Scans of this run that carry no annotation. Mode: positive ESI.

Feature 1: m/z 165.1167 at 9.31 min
83.0620(7), 84.0445(6), 84.0579(3), 97.0749(2), 109.0760(3), 119.0821(2), 122.0717(3), 123.0801(2), 124.0857(100), 125.0750(15),
126.0625(2), 126.1454(2), 136.0901(3), 147.0782(2), 148.0884(31), 149.0798(4), 153.9801(3)

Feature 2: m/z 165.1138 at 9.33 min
80.9524(3), 82.0661(3), 83.0598(9), 84.0456(3), 122.0824(2), 124.0866(100), 125.0777(14), 136.0507(2), 137.0951(3), 141.9776(3),
145.0025(3), 148.0880(19), 149.0813(5), 165.1116(71)

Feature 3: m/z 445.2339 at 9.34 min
80.9495(4), 82.9447(2), 90.9792(3), 101.0684(4), 113.0603(3), 133.0851(3), 148.0067(2), 155.1092(3), 158.9634(3), 168.1376(2),
177.0295(5), 179.0667(6), 221.0831(4), 225.1055(2), 226.9530(3), 233.0140(3), 238.9705(3), 259.0322(5), 263.2380(3), 263.9515(3),
277.0388(2), 307.0836(4), 315.0990(8), 330.1414(3), 341.1923(3), 343.9158(4), 371.1786(4), 386.1391(3), 389.1276(3), 389.1752(3),
390.1657(3), 399.2410(10), 428.3052(3), 443.2219(13), 443.3298(32), 445.2394(100)

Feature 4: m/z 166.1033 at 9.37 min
81.0447(3), 83.0594(7), 84.0461(7), 107.0602(4), 122.9771(2), 124.0864(100), 125.0837(20), 126.0901(3), 127.1203(3), 147.0918(3),
148.0856(12), 151.0079(2)

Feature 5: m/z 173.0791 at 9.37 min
130.0404(8), 130.0620(34), 131.0633(9), 134.0689(5), 146.0697(10), 148.9748(10), 149.0710(10), 150.9702(7), 157.0773(11), 173.0782(100)

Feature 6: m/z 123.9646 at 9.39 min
121.9669(2), 123.9642(100)

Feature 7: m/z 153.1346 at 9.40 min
83.0627(62), 86.0629(39), 99.0573(36), 111.0279(100), 111.0637(67), 111.0897(39), 124.0826(55), 125.0803(41), 135.0642(34), 136.0859(30),
137.0605(36)

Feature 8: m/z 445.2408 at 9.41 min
89.0638(4), 90.9789(6), 100.1097(3), 101.0151(3), 101.0729(4), 123.1125(3), 151.1407(4), 152.9642(3), 194.1008(4), 220.0659(3),
226.8849(3), 233.0190(4), 259.0313(5), 275.1626(3), 283.1292(4), 287.1043(5), 297.1217(4), 299.1154(3), 308.1223(5), 315.0992(8),
331.0177(3), 331.9394(6), 333.1053(6), 341.1858(4), 343.1627(4), 344.1644(3), 357.1829(3), 361.8635(4), 389.1765(6), 399.2577(4),
400.1795(3), 443.0490(3), 443.1987(3), 443.2614(4), 443.3382(51), 445.2357(100)

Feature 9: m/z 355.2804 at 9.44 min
90.9677(2), 123.1173(2), 140.9362(2), 146.0615(2), 155.1091(3), 158.9478(2), 181.0808(2), 191.0200(2), 192.1435(3), 193.0376(2),
211.0506(2), 214.0953(2), 216.9289(2), 217.0767(2), 217.1277(2), 218.0764(3), 218.9148(4), 221.1152(2), 238.9216(2), 246.0014(2),
261.0254(2), 280.0203(2), 283.1896(2), 285.0659(2), 295.1470(2), 295.8951(2), 317.0341(2), 329.9693(2), 330.9150(2), 331.0246(2),
353.1483(2), 353.2190(2), 353.2686(6), 355.2815(100)

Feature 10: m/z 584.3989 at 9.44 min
88.0478(7), 99.0826(10), 117.0911(7), 132.9862(7), 133.0883(8), 148.0531(10), 152.9594(7), 184.8918(8), 211.1036(9), 226.9514(14),
229.0093(8), 264.1904(13), 267.1985(8), 279.1591(7), 281.1235(8), 282.2686(16), 290.9420(9), 326.3176(8), 337.1047(7), 367.1781(10),
383.0620(8), 415.9738(10), 441.3845(8), 494.8916(10), 494.9169(13), 558.0167(7), 570.0515(8), 581.2349(8), 581.2922(17), 582.3638(49),
582.8694(31), 584.3986(100)

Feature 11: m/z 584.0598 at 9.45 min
101.0980(9), 130.1573(8), 148.0060(13), 157.1048(9), 177.1171(14), 226.9499(10), 233.0293(10), 235.9594(7), 245.0755(8), 269.0267(7),
269.1475(9), 312.2043(7), 337.1030(9), 383.1158(8), 387.9224(9), 418.2559(10), 467.1528(8), 543.2029(7), 559.8754(9), 563.0273(7),
568.2200(9), 574.3308(7), 580.3755(7), 581.2952(21), 581.3448(14), 581.4446(10), 582.2632(14), 582.3655(58), 584.0598(100)

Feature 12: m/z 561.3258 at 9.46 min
80.9476(6), 101.0677(10), 126.0283(5), 128.0876(5), 128.9460(5), 130.9694(5), 137.0963(8), 178.0784(5), 195.0997(5), 226.9492(12),
249.0732(6), 253.1465(5), 270.9798(8), 282.2815(12), 313.1931(5), 331.0694(6), 336.0587(6), 337.1023(13), 338.1103(5), 338.7282(8),
358.9524(6), 365.1327(7), 428.9510(5), 447.2211(7), 457.2848(5), 515.3251(15), 526.2471(7), 557.2891(5), 559.1395(5), 559.2944(15),
559.3262(12), 559.3819(100), 559.4691(11), 559.5181(69), 559.6584(7), 561.3203(93)

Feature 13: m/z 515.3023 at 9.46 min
101.0707(42), 117.0488(44), 118.0673(44), 125.0147(62), 132.9908(58), 161.0213(55), 168.0685(44), 168.9605(44), 173.0754(40), 191.0567(42),
195.9701(49), 226.9478(47), 235.1253(51), 235.7347(42), 246.2349(42), 249.1655(42), 256.1948(51), 259.0023(45), 282.0394(49), 284.2670(44),
304.2596(53), 309.1744(69), 339.1683(44), 349.1414(40), 353.8850(40), 361.3521(40), 445.1723(60), 445.6589(42), 470.3141(42), 495.3603(58),
497.3539(40), 509.4566(44), 512.4122(73), 513.2599(60), 513.2905(100), 513.3607(44)

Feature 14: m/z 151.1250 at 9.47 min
82.9434(24), 97.0747(29), 109.0799(30), 110.0600(25), 111.0652(60), 121.9635(25), 124.0749(24), 133.0752(26), 135.0355(24), 135.0675(21),
137.0715(37), 149.0616(31), 149.1065(24), 151.1244(100)

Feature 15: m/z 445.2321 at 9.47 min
100.1107(3), 101.0711(7), 105.0353(3), 124.0500(2), 129.0972(2), 135.8549(3), 137.0521(4), 170.0321(4), 179.0662(6), 187.0936(2),
195.9692(6), 197.0765(3), 199.0718(2), 208.0336(2), 250.1094(2), 259.0303(5), 285.1319(2), 311.9308(3), 313.1829(3), 315.0871(4),
318.1763(2), 325.2018(2), 331.9503(3), 333.1081(6), 337.0453(3), 343.1691(3), 371.1556(5), 389.1508(4), 389.1770(3), 390.1732(4),
399.2475(2), 439.2640(3), 443.2028(3), 443.2556(2), 443.3357(44), 445.2336(100)

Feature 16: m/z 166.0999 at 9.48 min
83.0628(6), 102.9711(2), 122.0691(3), 124.0864(70), 125.0528(2), 125.0813(21), 126.1085(3), 147.0895(3), 148.0853(5), 149.0374(1),
149.0818(4), 166.0969(100)

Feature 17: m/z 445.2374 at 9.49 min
77.9516(2), 101.0725(7), 107.9655(2), 123.0405(2), 123.0708(3), 141.0910(2), 152.9631(2), 179.0654(6), 193.0819(4), 195.0949(2),
226.9535(6), 227.9539(3), 233.0859(2), 235.9669(2), 238.2662(3), 242.9181(3), 259.0345(6), 261.0465(4), 265.0749(2), 302.0833(2),
315.0992(13), 317.1035(3), 323.1515(2), 333.1067(4), 337.1006(3), 377.1855(2), 389.1675(12), 390.1864(3), 399.2417(5), 399.9022(2),
400.2446(3), 443.1616(4), 443.2365(4), 443.2952(7), 443.3397(27), 445.2379(100)

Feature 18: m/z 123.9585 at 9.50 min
83.0630(76), 84.0443(37), 105.9520(49), 107.0609(47), 121.9646(100)

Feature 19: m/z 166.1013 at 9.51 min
83.0606(8), 84.0447(2), 85.0415(3), 97.0847(2), 107.0602(2), 124.0864(70), 125.0751(11), 125.1099(4), 126.0659(2), 126.0808(2),
132.0692(2), 148.0854(10), 148.1127(2), 149.0858(5), 166.0981(100)

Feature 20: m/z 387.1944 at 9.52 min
82.9436(6), 128.9563(6), 132.9809(9), 148.0053(6), 159.9953(5), 169.0304(12), 175.0435(7), 178.0169(7), 195.0730(6), 195.0983(16),
197.0157(6), 199.0101(6), 207.0925(10), 210.0902(7), 233.9000(9), 241.9801(8), 251.1206(8), 254.0531(6), 255.1196(8), 271.1033(9),
283.0563(7), 283.1482(10), 290.1561(6), 299.9897(8), 311.1483(12), 317.1895(7), 319.9183(6), 325.2088(9), 341.1793(8), 343.1660(6),
371.2262(8), 385.1430(6), 385.1794(10), 385.2543(47), 385.2943(55), 387.1989(100)

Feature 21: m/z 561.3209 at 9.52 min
83.0612(6), 115.0734(4), 123.0425(4), 158.9635(6), 159.0431(4), 169.0754(4), 175.1476(5), 223.1446(4), 230.0075(4), 247.1282(5),
249.1519(4), 285.1523(5), 296.1553(5), 299.3051(5), 310.9449(6), 337.1034(6), 339.0786(4), 357.1836(4), 365.1337(8), 369.2178(4),
398.3669(5), 402.1924(4), 402.9401(4), 405.3481(6), 429.2499(6), 431.2665(4), 457.2820(6), 495.3147(5), 497.1444(5), 515.1298(6),
515.3154(6), 558.2882(8), 559.3090(9), 559.3827(80), 559.5197(41), 561.3251(100)

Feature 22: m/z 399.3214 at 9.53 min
83.0865(52), 84.0805(77), 90.9748(45), 124.0461(77), 151.1137(73), 162.0707(39), 162.9908(41), 165.0855(52), 190.9055(55), 195.9673(45),
197.0813(39), 207.7944(48), 209.1170(45), 225.8907(73), 230.0240(52), 253.1422(45), 267.1111(45), 267.1266(52), 276.0258(52), 284.9270(45),
300.1642(43), 300.9890(84), 310.2816(48), 338.8323(45), 347.2257(57), 353.2235(100), 356.2276(61), 357.2288(57), 360.2053(61), 368.7278(66),
380.3195(43), 397.1548(43), 397.2235(86), 397.2577(64), 397.2881(70), 397.3232(75)

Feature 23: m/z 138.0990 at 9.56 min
85.0737(5), 110.0963(7), 111.0869(4), 138.1004(100)

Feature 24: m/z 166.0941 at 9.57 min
81.0384(2), 83.0606(13), 84.0461(4), 84.0823(2), 123.0903(6), 124.0862(79), 124.9571(2), 125.0820(30), 125.1096(3), 132.0717(2),
137.0611(2), 148.0884(14), 149.0858(4), 166.0970(100)

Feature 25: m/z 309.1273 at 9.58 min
107.0862(8), 138.0618(6), 163.0676(6), 169.0470(7), 173.1077(6), 179.0644(6), 190.0238(8), 193.0858(6), 200.1396(5), 203.1102(5),
221.0818(6), 222.0095(5), 222.7955(7), 225.1165(11), 226.2176(7), 227.0326(5), 237.0984(5), 239.0872(8), 241.2354(10), 241.9724(5),
247.0887(5), 251.0974(5), 267.1563(10), 268.1299(7), 270.1345(5), 270.2723(11), 279.1528(8), 281.9495(5), 285.0331(5), 286.0593(5),
288.0501(5), 289.1331(5), 306.9972(7), 307.0814(9), 307.1473(13), 309.1292(100)

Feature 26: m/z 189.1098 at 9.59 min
87.9759(20), 104.0107(12), 104.0481(7), 108.0788(4), 125.0712(6), 144.0584(5), 146.0635(4), 147.0840(4), 148.0901(7), 149.0675(11),
161.1064(4), 164.9913(4), 165.9909(4), 167.9429(5), 171.0391(3), 171.0885(17), 172.0892(5), 172.1354(4), 173.0953(10), 176.1016(5),
180.0042(4), 189.1129(100)

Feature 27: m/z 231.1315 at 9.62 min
98.8730(15), 104.0089(19), 110.0748(11), 121.0726(13), 124.0732(7), 125.0684(16), 132.0561(15), 136.0898(9), 137.0928(11), 145.0747(11),
147.0935(11), 148.0862(61), 149.0755(14), 150.0741(11), 158.0478(11), 162.1017(7), 164.9910(11), 174.0631(13), 174.1059(14), 182.0762(11),
189.1135(24), 190.1001(32), 192.0726(12), 212.2416(12), 213.1006(9), 214.1218(13), 229.1373(11), 231.1343(100)

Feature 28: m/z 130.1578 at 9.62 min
87.0574(5), 121.9658(100), 130.1575(66)

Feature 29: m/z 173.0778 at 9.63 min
113.0691(4), 130.0621(24), 132.0704(6), 148.9242(8), 151.9755(6), 158.0833(4), 163.9867(5), 173.0775(100)

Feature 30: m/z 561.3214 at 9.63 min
89.0617(4), 90.9770(11), 101.0687(7), 107.0910(5), 111.0017(5), 170.0280(4), 201.9658(8), 234.0804(6), 251.1171(4), 255.1166(4),
265.1282(5), 269.0998(4), 311.3059(3), 315.1250(6), 315.1674(6), 337.1051(4), 337.2112(5), 338.1026(6), 387.8980(4), 434.3034(4),
459.2873(7), 461.2054(4), 483.9324(6), 513.3708(7), 514.3710(4), 515.2860(8), 558.3000(4), 558.4462(5), 558.5587(5), 559.0247(5),
559.1965(4), 559.3073(7), 559.3828(87), 559.4714(5), 559.5150(30), 561.3235(100)

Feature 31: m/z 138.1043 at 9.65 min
97.0783(4), 98.0727(3), 109.0519(3), 121.0469(3), 121.0806(6), 138.1036(100)

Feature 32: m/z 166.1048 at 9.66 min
83.0627(5), 84.0436(4), 85.0411(3), 107.0573(2), 123.0748(2), 124.0649(3), 124.0867(100), 125.0816(23), 126.0620(3), 148.0826(8),
149.0858(2)

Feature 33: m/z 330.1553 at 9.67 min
90.9774(13), 95.0494(11), 97.0755(10), 105.0335(19), 106.0874(7), 124.0882(12), 125.0577(11), 135.0034(11), 137.0528(9), 140.0234(9),
149.0586(100), 150.0393(13), 150.0630(16), 163.1461(7), 178.0844(7), 179.1436(7), 181.0873(12), 183.0598(9), 183.0772(15), 191.0620(11),
194.8732(9), 197.0758(8), 231.1196(7), 233.0842(10), 248.0304(12), 283.1470(8), 289.0122(8), 309.0474(8), 322.6851(9), 327.9965(13),
328.0384(15), 328.1532(12), 328.1835(8), 328.2478(13), 328.3543(9), 330.1588(45)

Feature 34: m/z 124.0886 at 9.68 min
83.0594(2), 124.0864(100)

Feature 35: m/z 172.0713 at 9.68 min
130.0564(100), 131.0684(18), 146.0988(12), 148.9230(20), 150.9707(12), 172.0682(24)

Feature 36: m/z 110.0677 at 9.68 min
97.0092(10), 106.0071(4), 110.0715(100)

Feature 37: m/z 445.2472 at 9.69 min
100.1137(6), 101.0713(6), 109.1002(5), 123.0429(9), 179.0761(8), 184.8835(5), 187.9496(6), 195.0406(9), 195.0933(6), 197.0777(7),
197.1111(7), 206.0020(8), 213.9842(6), 233.0304(10), 246.0409(6), 252.1233(5), 253.1432(5), 255.0618(6), 255.1174(10), 259.0341(16),
312.1418(6), 315.0705(8), 315.1044(16), 316.1200(7), 331.0177(6), 333.1126(19), 334.1161(6), 335.1649(6), 347.1875(6), 389.1255(5),
389.1698(43), 399.2399(7), 443.1901(6), 443.2236(19), 443.2948(32), 443.3322(100)

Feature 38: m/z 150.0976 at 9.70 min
91.0538(73), 109.0746(55), 120.0535(22), 123.0957(29), 124.9569(31), 132.0789(25), 133.0792(100), 146.0648(39)

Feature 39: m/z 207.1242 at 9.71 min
80.9330(7), 83.0597(9), 107.0613(11), 121.9644(8), 124.0883(22), 133.9592(6), 140.9751(5), 142.0677(5), 147.0875(8), 148.0845(27),
149.0651(10), 150.0598(17), 164.0811(8), 164.1203(9), 165.1138(73), 166.0610(6), 166.1039(5), 167.0934(16), 179.0034(6), 180.0955(8),
189.1016(22), 190.1309(7), 190.8690(5), 192.0819(9), 207.1218(100)

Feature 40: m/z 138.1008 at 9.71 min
97.0772(4), 107.1376(6), 111.0881(7), 120.0435(7), 121.0702(5), 138.1022(100)

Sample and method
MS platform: impact
Study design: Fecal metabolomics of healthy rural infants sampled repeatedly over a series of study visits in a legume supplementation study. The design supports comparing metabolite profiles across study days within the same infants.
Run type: blank
Method: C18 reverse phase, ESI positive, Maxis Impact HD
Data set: Malawi Legume Study
MassIVE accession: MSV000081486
